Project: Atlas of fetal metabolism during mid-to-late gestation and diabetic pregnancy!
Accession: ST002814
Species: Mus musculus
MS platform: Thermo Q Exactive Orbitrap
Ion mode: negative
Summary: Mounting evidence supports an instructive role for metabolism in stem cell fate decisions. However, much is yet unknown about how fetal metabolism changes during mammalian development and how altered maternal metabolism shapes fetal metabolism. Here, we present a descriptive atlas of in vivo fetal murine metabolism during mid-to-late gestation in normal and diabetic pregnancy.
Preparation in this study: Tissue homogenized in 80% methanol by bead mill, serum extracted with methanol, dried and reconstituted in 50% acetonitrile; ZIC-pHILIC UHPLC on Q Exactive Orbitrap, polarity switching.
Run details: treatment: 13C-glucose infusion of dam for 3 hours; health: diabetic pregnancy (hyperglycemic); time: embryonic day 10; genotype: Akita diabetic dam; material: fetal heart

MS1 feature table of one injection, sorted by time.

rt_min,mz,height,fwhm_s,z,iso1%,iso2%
16.80,526.7644,3.0e4,18,-,-,-
16.80,708.6399,3.0e4,18,-,-,-
16.80,506.7528,3.0e4,22,-,-,-
16.80,456.7768,2.9e4,21,-,-,-
16.80,626.6937,2.8e4,21,-,-,-
16.80,648.7030,2.6e4,21,-,-,-
16.80,936.5435,2.4e4,14,-,-,-
16.80,628.6922,2.0e4,14,-,-,-
16.80,626.7202,1.7e4,14,-,-,-
16.80,207.9882,1.6e4,18,-,-,-
16.80,445.7821,1.6e4,18,-,-,-
16.86,358.7996,1.9e5,25,-,-,-
16.86,398.7919,1.6e5,22,-,-,-
16.86,480.7375,1.3e5,18,-,-,-
16.86,442.7828,8.3e4,22,-,-,-
16.86,564.7204,8.2e4,22,-,-,-
16.86,586.7018,6.4e4,25,-,-,-
16.86,458.7567,4.8e4,18,-,-,-
16.86,602.6756,4.6e4,18,-,-,-
16.86,400.7900,4.6e4,22,-,-,-
16.86,482.7356,4.5e4,18,-,-,-
16.86,496.7116,4.0e4,15,-,-,-
16.86,580.6943,3.8e4,14,-,-,-
16.86,542.7379,3.5e4,18,-,-,-
16.86,686.6576,3.1e4,14,-,-,-
16.86,566.7184,3.0e4,18,-,-,-
16.86,444.7805,2.5e4,18,-,-,-
16.86,588.7002,2.5e4,18,-,-,-
16.86,285.8543,2.5e4,18,-,-,-
16.86,360.8367,2.5e4,25,-,-,-
16.86,522.7262,2.4e4,18,-,-,-
16.86,664.6766,2.3e4,14,-,-,-
16.86,437.7942,2.1e4,22,-,-,-
16.86,846.5516,2.0e4,14,-,-,-
16.86,117.9537,1.8e4,18,-,-,-
16.86,486.7867,1.7e4,18,-,-,-
16.86,343.8290,1.3e4,22,-,-,-
16.92,336.8177,1.1e5,22,-,-,-
16.92,420.8001,9.5e4,25,-,-,-
16.92,292.8279,6.8e4,22,-,-,-
16.92,360.7974,5.5e4,25,-,-,-
16.92,414.7660,5.1e4,18,-,-,-
16.92,436.7740,3.7e4,15,-,-,-
16.92,504.7831,3.5e4,22,-,-,-
16.92,374.7735,3.2e4,15,-,-,-
16.92,298.8768,3.1e4,29,-,-,-
16.92,364.8486,3.0e4,33,-,-,-
16.92,338.8153,2.9e4,18,-,-,-
16.92,422.7981,2.6e4,18,-,-,-
16.92,202.9175,1.9e4,65,-,-,-
16.92,398.8175,1.8e4,15,-,-,-
16.92,158.9080,1.8e4,51,-,-,-
16.92,416.7642,1.7e4,15,-,-,-
16.92,380.8221,1.7e4,18,-,-,-
16.92,150.9586,1.7e4,40,-,-,-
16.98,156.9075,5.4e4,58,-,-,-
16.98,183.0316,3.9e4,18,-,-,-
16.98,232.9050,2.8e4,29,-,-,-
16.98,376.8006,2.2e4,25,-,-,-
16.98,160.9090,2.2e4,44,-,-,-
16.98,420.8148,1.5e4,25,-,-,-
16.98,354.8311,1.4e4,15,-,-,-
16.98,94.9549,1.2e4,18,-,-,-
17.05,254.8629,3.5e4,25,-,-,-
17.05,256.8640,2.9e4,22,-,-,-
17.05,324.8561,2.7e4,25,-,-,-
17.05,278.8773,2.3e4,29,-,-,-
17.05,296.8563,1.8e4,25,-,-,-
17.05,378.8015,1.8e4,15,-,-,-
17.05,482.7636,1.6e4,25,-,-,-
17.05,404.8409,1.6e4,33,-,-,-
17.05,118.0499,1.5e4,188,-,-,-
17.05,362.8280,1.3e4,22,-,-,-
17.05,222.0206,1.2e4,44,-,-,-
17.11,360.8268,4.2e4,29,-,-,-
17.11,426.7961,3.4e4,26,-,-,-
17.11,320.8345,2.9e4,25,-,-,-
17.11,266.0108,2.5e4,47,-,-,-
17.11,338.8453,1.7e4,22,-,-,-
17.11,184.9946,1.2e4,84,-,-,-
17.11,458.8045,1.2e4,18,-,-,-
17.11,388.8672,1.2e4,58,-,-,-
17.17,238.8887,8.8e4,73,-,-,-
17.17,172.9164,8.0e4,51,-,-,-
17.17,304.8607,3.2e4,55,-,-,-
17.17,466.7894,2.2e4,33,-,-,-
17.17,327.9852,2.1e4,58,-,-,-
17.17,450.8160,2.0e4,36,-,-,-
17.17,348.8748,2.0e4,51,-,-,-
17.17,480.7838,1.7e4,33,-,-,-
17.17,134.9245,1.6e4,47,-,-,-
17.17,470.8123,1.3e4,33,-,-,-
17.17,402.8214,1.3e4,22,-,-,-
17.23,344.8527,5.0e4,62,-,-,-
17.23,210.9258,4.5e4,36,-,-,-
17.23,240.8900,3.9e4,36,-,-,-
17.23,270.8931,3.6e4,80,-,-,-
17.23,174.9174,3.3e4,44,-,-,-
17.23,325.1844,3.0e4,254,-,-,-
17.23,410.8232,2.9e4,40,-,-,-
17.23,322.8714,2.6e4,55,-,-,-
17.23,103.9978,2.0e4,307,-,-,-
17.23,346.8542,1.3e4,37,-,-,-
17.23,464.8101,1.3e4,44,-,-,-
17.29,358.8473,1.7e4,40,-,-,-
17.29,392.8350,1.6e4,148,-,-,-
17.29,382.8635,1.4e4,51,-,-,-
17.35,280.8825,2.7e4,55,-,-,-
17.35,442.8306,1.8e4,87,-,-,-
17.35,393.9568,1.5e4,66,-,-,-
17.35,292.9086,1.5e4,127,-,-,-
17.35,368.8687,1.3e4,80,-,-,-
17.41,328.8790,5.4e4,251,-,-,-
17.41,312.9149,4.1e4,66,-,-,-
17.41,266.9294,3.9e4,293,-,-,-
17.41,272.9222,2.6e4,87,-,-,-
17.41,342.8731,2.2e4,237,-,-,-
17.47,162.9595,7.6e4,102,-,-,-
17.47,312.9022,2.5e4,201,-,-,-
17.47,297.1532,2.4e4,290,-,-,-
17.47,434.8417,1.4e4,62,-,-,-
17.53,334.8964,6.0e4,80,-,-,-
17.53,224.9154,5.0e4,173,-,-,-
17.53,264.9085,2.6e4,116,-,-,-
17.53,300.9168,2.3e4,219,-,-,-
17.53,366.8883,1.2e4,66,-,-,-
17.59,306.8975,4.3e4,341,-,-,-
17.59,370.8531,2.1e4,240,-,-,-
17.66,246.9298,6.8e4,341,1,15,18
17.66,260.9236,2.8e4,268,-,-,-
17.66,136.9611,2.3e4,324,-,-,-
17.66,258.8917,2.0e4,313,-,-,-
17.66,460.8432,1.5e4,268,-,-,-
17.66,178.9026,1.3e4,169,-,-,-
17.66,280.8735,1.2e4,314,-,-,-
17.78,288.8869,3.0e4,184,-,-,-
17.78,206.9370,1.8e4,337,-,-,-
17.78,430.8197,1.4e4,51,-,-,-
17.78,227.9156,1.3e4,316,-,-,-
17.84,118.9505,3.7e4,331,-,-,-
17.84,320.8908,3.0e4,240,-,-,-
17.84,184.9524,2.9e4,109,-,-,-
17.84,394.8493,2.2e4,84,-,-,-
17.84,180.9513,1.2e4,327,-,-,-
17.90,158.9432,5.7e4,251,-,-,-
17.90,234.9447,4.9e4,331,-,-,-
17.90,78.9578,2.8e4,356,-,-,-
17.90,231.9150,1.7e4,324,-,-,-
17.90,146.9651,1.6e4,51,-,-,-
17.90,520.8091,1.5e4,191,-,-,-
17.90,426.8552,1.5e4,69,-,-,-
17.90,235.9045,1.4e4,163,-,-,-
17.96,180.9575,8.5e4,341,-,-,-
17.96,316.8927,1.9e4,163,-,-,-
17.96,189.9580,1.3e4,275,-,-,-
18.02,183.0301,8.1e4,43,-,-,-
18.02,299.8879,1.6e4,73,-,-,-
18.08,262.9081,5.4e4,334,-,-,-
18.20,376.8607,4.7e4,313,1,19,-
18.20,224.9476,1.2e4,331,-,-,-
18.26,182.9368,9.1e4,47,-,-,-
18.26,154.9464,2.6e4,91,-,-,-
18.26,94.9693,1.4e4,72,-,-,-
18.32,185.0288,2.3e4,36,-,-,-
18.32,184.8957,1.7e4,43,-,-,-
18.32,271.9081,1.5e4,169,-,-,-
18.32,355.8781,1.5e4,320,-,-,-
18.38,200.9569,9.5e4,334,-,-,-
18.38,184.9873,2.8e4,72,-,-,-
18.38,356.8675,1.3e4,69,-,-,-
18.44,182.9912,9.3e4,87,-,-,-
18.44,184.9893,3.2e4,40,-,-,-
18.44,346.8770,1.5e4,324,-,-,-
18.44,420.8500,1.2e4,229,-,-,-
18.50,182.9559,9.5e4,101,-,-,-
18.50,320.8654,1.2e4,108,-,-,-
18.56,300.9045,2.3e4,334,-,-,-
18.56,183.0007,2.2e4,51,-,-,-
18.56,182.9445,1.8e4,21,-,-,-
18.56,184.9488,1.2e4,91,-,-,-
18.62,352.8950,2.3e4,296,-,-,-
18.68,178.9749,4.0e4,338,-,-,-
18.68,287.8802,1.5e4,306,-,-,-
18.68,234.9260,1.4e4,302,-,-,-
18.74,154.9463,2.6e4,21,-,-,-
18.74,191.0190,2.2e4,349,-,-,-
18.86,118.0080,1.4e4,342,-,-,-
18.86,184.9948,1.3e4,171,-,-,-
18.92,182.9379,8.9e4,21,-,-,-
18.92,184.9521,3.0e4,72,-,-,-
18.92,184.9902,2.2e4,18,-,-,-
18.98,354.8788,7.9e4,344,-,-,-
18.98,183.0284,7.6e4,18,-,-,-
18.98,185.0267,2.5e4,75,-,-,-
18.98,184.9302,1.9e4,39,-,-,-
19.04,182.9355,1.0e5,32,-,-,-
19.10,154.9464,2.7e4,33,-,-,-
19.10,372.9149,1.4e4,346,-,-,-
19.16,294.9117,5.6e4,334,-,-,-
19.16,336.8681,5.0e4,351,-,-,-
19.16,182.8995,4.9e4,36,-,-,-
19.16,185.0293,1.7e4,32,-,-,-
19.22,182.9276,2.2e4,47,-,-,-
19.22,330.8599,1.8e4,220,-,-,-
19.28,183.0283,7.3e4,33,-,-,-
19.28,234.9571,1.4e4,309,-,-,-
19.46,182.9479,2.6e4,36,-,-,-
19.46,152.9260,2.2e4,313,-,-,-
19.46,182.9825,2.0e4,22,-,-,-
19.52,182.9306,6.4e4,89,-,-,-
19.58,122.9665,3.4e5,231,-,-,-
19.63,116.9274,1.3e5,43,-,-,-
19.63,194.9054,7.2e4,32,-,-,-
19.63,105.9348,1.7e4,28,-,-,-
19.63,492.8346,1.3e4,291,-,-,-
19.70,182.9562,9.9e4,64,-,-,-
19.76,430.8730,1.4e4,200,-,-,-
19.81,447.9962,1.3e4,329,-,-,-
19.88,276.9016,3.0e4,327,-,-,-
19.88,234.9325,2.9e4,343,-,-,-
19.88,182.9278,2.8e4,28,-,-,-
19.93,183.0301,7.1e4,14,-,-,-
19.93,322.8622,1.9e4,323,-,-,-
19.93,184.9368,1.6e4,118,-,-,-
20.11,254.9192,2.4e5,341,-,-,-
20.17,182.9359,1.1e5,25,-,-,-
20.17,182.9879,8.7e4,22,-,-,-
20.17,332.8963,6.1e4,329,-,-,-
20.17,184.9326,3.6e4,25,-,-,-
20.17,254.9309,3.2e4,309,-,-,-
20.17,255.9187,2.7e4,337,-,-,-
20.17,256.9160,2.0e4,324,-,-,-
20.17,94.9692,1.5e4,74,-,-,-
20.23,328.9251,2.4e5,332,-,-,-
20.23,133.0173,6.3e4,352,-,-,-
20.23,136.9484,1.9e4,316,-,-,-
20.29,194.9518,1.8e5,331,-,-,-
20.29,182.9462,3.2e4,151,-,-,-
20.29,184.9891,3.2e4,60,-,-,-
20.29,328.8879,3.2e4,305,-,-,-
20.29,292.9165,2.9e4,276,-,-,-
20.29,117.0397,1.9e4,342,-,-,-
20.29,184.9363,1.4e4,36,-,-,-
20.29,416.8336,1.4e4,175,-,-,-
20.35,134.9846,9.5e4,209,-,-,-
20.35,182.9557,8.7e4,35,-,-,-
20.35,176.9413,4.1e4,324,-,-,-
20.35,184.9524,2.8e4,110,-,-,-
20.35,330.9219,2.5e4,281,-,-,-
20.35,322.8711,1.2e4,35,-,-,-
20.41,120.9712,2.2e5,380,-,-,-
20.41,183.0284,7.2e4,53,-,-,-
20.41,268.9204,2.1e4,269,-,-,-
20.47,192.9190,3.1e4,327,-,-,-
20.47,256.9022,1.3e4,226,-,-,-
20.53,182.8971,7.7e4,14,-,-,-
20.53,296.8830,2.5e4,272,-,-,-
20.53,394.8598,1.8e4,337,-,-,-
20.58,140.9646,1.2e5,334,-,-,-
20.58,154.9589,9.9e4,316,-,-,-
20.58,184.8937,2.8e4,21,-,-,-
20.58,315.8856,2.4e4,321,-,-,-
20.64,316.8822,1.6e4,267,-,-,-
20.64,272.9298,1.5e4,313,-,-,-
20.64,330.9136,1.4e4,309,-,-,-
20.76,182.9911,9.1e4,78,-,-,-
20.76,329.9246,3.9e4,336,-,-,-
20.76,79.9558,1.4e4,247,-,-,-
20.88,182.9879,8.5e4,38,-,-,-
20.88,182.9310,6.6e4,42,-,-,-
20.88,182.8975,6.6e4,42,-,-,-
20.88,182.9986,3.9e4,21,-,-,-
20.88,198.9490,2.9e4,313,-,-,-
20.88,105.9347,1.9e4,14,-,-,-
20.88,184.9261,1.6e4,199,-,-,-
20.88,94.9823,1.3e4,67,-,-,-
20.88,94.9673,1.2e4,81,-,-,-
20.94,173.9694,2.2e4,313,-,-,-
20.94,235.9045,1.7e4,66,-,-,-
20.94,245.9775,1.5e4,250,-,-,-
20.94,274.9189,1.3e4,309,-,-,-
20.99,90.9702,3.5e5,240,-,-,-
20.99,182.9552,8.9e4,123,-,-,-
20.99,184.9523,3.0e4,95,-,-,-
20.99,266.0382,1.5e4,257,-,-,-
21.11,174.9665,1.6e4,316,-,-,-
21.11,370.8428,1.4e4,283,-,-,-
21.16,194.9639,2.9e4,316,-,-,-
21.16,165.9425,2.6e4,331,-,-,-
21.23,212.9501,2.6e4,261,-,-,-
21.23,185.0290,2.0e4,45,-,-,-
21.23,198.9898,1.7e4,331,-,-,-
21.28,154.9713,6.0e4,294,-,-,-
21.28,74.9926,5.6e4,345,-,-,-
21.28,208.9532,2.1e4,324,-,-,-
21.40,90.9702,3.4e5,25,-,-,-
21.40,240.0223,1.8e4,200,-,-,-
21.46,232.9369,2.1e4,305,-,-,-
21.46,138.9819,1.7e4,362,-,-,-
21.46,156.9479,1.6e4,306,-,-,-
21.52,148.9609,3.8e4,254,-,-,-
21.52,276.9261,2.7e4,291,-,-,-
21.52,258.9479,1.3e4,324,-,-,-
21.58,134.9845,9.5e4,130,-,-,-
21.58,193.1074,2.7e4,436,-,-,-
21.58,228.9275,2.1e4,63,-,-,-
21.58,288.0705,2.0e4,264,-,-,-
21.63,232.9494,3.5e4,294,-,-,-
21.63,184.9528,2.7e4,95,-,-,-
21.63,312.9104,1.7e4,208,-,-,-
21.63,174.9737,1.3e4,258,-,-,-
21.69,372.8765,2.0e4,319,-,-,-
21.75,214.9334,2.4e4,269,-,-,-
21.75,354.9041,1.6e4,310,-,-,-
21.75,182.9430,1.4e4,39,-,-,-
21.81,183.0298,7.4e4,14,-,-,-
21.81,243.9805,4.1e4,297,-,-,-
21.81,252.9441,3.6e4,316,-,-,-
21.99,182.9385,8.6e4,17,-,-,-
21.99,184.9886,3.1e4,52,-,-,-
21.99,96.9589,1.9e4,345,-,-,-
21.99,185.0293,1.4e4,28,-,-,-
22.04,348.8613,2.4e4,236,-,-,-
22.04,174.9404,1.6e4,265,-,-,-
22.04,94.9892,1.5e4,56,-,-,-
22.10,182.9963,3.8e4,74,-,-,-
22.10,370.8935,1.6e4,294,-,-,-
22.10,272.9169,1.3e4,226,-,-,-
22.10,366.0474,1.2e4,194,-,-,-
22.16,90.9702,3.5e5,25,-,-,-
22.16,182.9879,1.0e5,72,-,-,-
22.16,281.1606,1.3e4,451,-,-,-
22.21,237.1337,2.6e4,512,-,-,-
22.21,308.0576,1.6e4,390,-,-,-
22.28,168.9603,8.4e4,298,-,-,-
22.28,134.9601,7.0e4,334,-,-,-
22.28,152.9826,3.0e4,276,-,-,-
22.33,114.9505,6.5e4,200,-,-,-
22.33,251.9472,4.0e4,319,-,-,-
22.33,142.9622,1.9e4,331,-,-,-
22.33,112.9349,1.8e4,207,-,-,-
22.33,192.9752,1.7e4,309,-,-,-
22.33,132.9833,1.5e4,269,-,-,-
22.39,284.0488,1.9e4,239,-,-,-
22.45,76.9901,1.4e4,331,-,-,-
22.45,350.0203,1.2e4,97,-,-,-
22.51,216.9154,1.3e4,168,-,-,-
22.56,190.9182,4.5e4,265,-,-,-
22.56,158.9752,2.8e4,334,-,-,-
22.56,164.9387,1.8e4,183,-,-,-
22.56,141.9654,1.7e4,320,-,-,-
22.62,256.8907,5.3e4,265,-,-,-
22.62,176.9352,4.2e4,161,-,-,-
22.62,188.9539,3.1e4,301,-,-,-
22.62,150.9371,2.4e4,257,-,-,-
22.62,181.9582,1.4e4,334,-,-,-
22.68,222.9147,2.1e5,341,-,-,-
22.68,183.0303,7.6e4,24,-,-,-
22.68,268.0713,2.7e4,204,-,-,-
22.68,305.9945,2.7e4,246,-,-,-
22.68,168.9480,2.0e4,272,-,-,-
22.68,290.0168,1.3e4,275,-,-,-
22.74,377.9829,2.8e4,37,-,-,-
22.74,312.9144,2.1e4,41,-,-,-
22.74,272.9223,1.5e4,44,-,-,-
22.74,185.0293,1.4e4,24,-,-,-
22.74,371.9658,1.3e4,293,-,-,-
22.74,393.9567,1.3e4,37,-,-,-
22.74,415.9919,1.3e4,105,-,-,-
22.74,322.8712,1.2e4,115,-,-,-
22.80,182.9917,9.4e4,14,-,-,-
22.80,290.0294,6.9e4,80,-,-,-
22.80,294.9036,5.5e4,30,-,-,-
22.80,195.9052,2.0e4,30,-,-,-
22.85,297.1530,2.2e5,24,1,17,-
22.85,116.9274,1.6e5,20,-,-,-
22.85,194.9053,1.4e5,24,-,-,-
22.85,314.8861,1.3e5,343,-,-,-
22.85,182.9362,1.1e5,68,-,-,-
22.85,339.1997,1.0e5,24,1,21,-
22.85,312.0113,6.5e4,48,-,-,-
22.85,221.1544,5.9e4,24,-,-,-
22.85,264.1605,4.1e4,24,1,21,-
22.85,184.9329,3.6e4,68,-,-,-
22.85,184.9519,3.5e4,100,-,-,-
22.85,235.1337,3.0e4,20,-,-,-
22.85,94.9692,2.1e4,27,-,-,-
22.85,288.2545,2.1e4,20,-,-,-
22.85,257.2397,1.9e4,30,-,-,-
22.85,94.9547,1.8e4,41,-,-,-
22.85,498.8287,1.8e4,37,-,-,-
22.85,117.9276,1.5e4,24,-,-,-
22.91,235.1212,1.7e5,24,1,12,-
22.91,406.9023,1.4e5,30,1,21,15
22.91,292.1921,9.8e4,24,1,23,-
22.91,392.8636,6.4e4,30,1,26,-
22.91,414.8452,5.2e4,27,1,26,-
22.91,277.1844,4.7e4,24,-,-,-
22.91,276.1968,4.6e4,20,-,-,-
22.91,272.0189,3.6e4,44,-,-,-
